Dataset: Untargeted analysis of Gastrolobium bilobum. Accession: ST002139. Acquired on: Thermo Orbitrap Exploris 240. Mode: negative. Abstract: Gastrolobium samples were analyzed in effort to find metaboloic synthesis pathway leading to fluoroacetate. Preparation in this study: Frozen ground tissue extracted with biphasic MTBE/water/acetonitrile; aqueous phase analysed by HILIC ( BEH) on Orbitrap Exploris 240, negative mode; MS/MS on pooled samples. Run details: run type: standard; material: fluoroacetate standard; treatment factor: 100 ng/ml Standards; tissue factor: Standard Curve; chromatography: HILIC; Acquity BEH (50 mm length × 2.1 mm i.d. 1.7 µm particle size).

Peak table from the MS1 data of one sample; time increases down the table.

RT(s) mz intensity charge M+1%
176 232.9595 3.2e4 - -
176 168.8362 3.0e4 - -
176 110.9338 2.7e4 - -
177 327.8319 4.7e4 - -
177 228.9793 4.1e4 - -
177 310.8577 3.6e4 - -
177 228.9603 2.2e5 - -
177 66.0098 1.0e5 - -
177 258.9592 4.5e4 - -
177 554.7188 4.4e4 - -
177 306.9375 2.1e5 - -
177 202.9610 3.7e4 - -
177 316.8012 8.2e4 - -
177 225.8973 7.9e4 - -
177 207.9311 6.4e4 - -
177 325.8537 4.8e4 - -
177 335.8911 3.4e4 - -
177 231.9552 6.1e4 - -
177 486.7656 3.1e4 - -
177 191.8551 2.5e4 - -
177 168.9894 2.8e4 - -
177 207.9761 1.4e5 - -
177 150.9828 4.8e4 - -
177 275.8797 4.6e4 - -
177 343.8200 4.6e4 - -
177 82.9719 4.4e4 - -
177 324.9080 4.0e4 - -
177 187.9417 4.0e4 - -
177 147.0187 3.6e4 - -
177 250.8841 2.4e4 - -
178 204.9566 1.9e5 - -
178 75.0087 1.7e5 - -
178 128.9749 7.7e4 - -
178 184.9504 7.2e4 - -
178 210.8841 5.1e4 - -
178 324.8347 4.9e4 - -
178 134.9880 3.6e4 - -
178 257.9550 1.0e5 - -
178 214.8799 1.2e5 - -
178 100.9050 8.2e4 - -
178 285.9085 7.5e4 - -
178 227.0590 6.7e4 - -
178 271.1661 4.0e4 - -
178 102.9021 3.6e4 - -
178 182.9989 9.2e4 - -
178 346.9783 4.9e4 - -
178 157.8719 3.9e4 - -
179 410.8125 3.1e4 - -
179 134.0473 3.0e4 - -
179 68.9959 7.3e4 - -
179 91.0242 4.9e4 - -
179 450.8441 3.7e4 - -
179 145.9309 3.4e4 - -
179 235.9261 2.5e5 - -
179 224.9087 1.9e5 - -
179 166.9937 7.1e4 - -
179 153.9000 1.3e5 - -
179 230.9984 6.5e4 - -
179 100.9048 5.9e4 - -
179 195.8946 4.6e4 - -
179 163.0248 6.4e4 - -
179 80.0017 5.2e4 - -
179 155.8971 4.7e4 - -
179 199.8869 2.1e5 - -
179 68.9959 8.3e4 - -
179 387.8421 4.5e4 - -
179 210.8976 3.4e4 - -
179 554.7194 2.9e4 - -
179 203.0739 3.9e4 - -
179 378.8095 3.5e4 - -
179 112.0152 3.1e4 - -
179 372.9003 2.8e4 - -
180 307.8560 1.0e5 - -
180 297.8272 3.8e4 - -
180 202.9612 3.2e4 - -
180 82.0285 2.8e4 - -
180 102.9020 3.1e4 - -
180 192.8901 3.1e4 - -
180 229.8742 3.0e4 - -
180 206.9794 4.1e4 - -
180 180.9785 3.8e4 - -
180 126.9051 3.7e4 - -
180 110.9338 3.1e4 - -
180 476.7760 7.8e4 - -
180 212.8818 4.4e4 - -
180 192.9329 4.3e4 - -
180 164.9286 3.9e4 - -
180 79.0176 3.6e4 - -
180 185.8658 3.0e4 - -
180 210.9836 6.6e4 - -
180 254.9390 3.7e4 - -
180 212.8956 2.9e4 - -
180 227.0542 6.6e4 - -
180 82.9719 4.4e4 - -
180 271.1664 3.4e4 - -
180 296.9815 2.5e5 - -
180 168.9895 3.2e4 - -
180 378.9185 3.0e4 - -
181 184.9929 7.0e4 - -
181 218.9652 3.9e4 - -
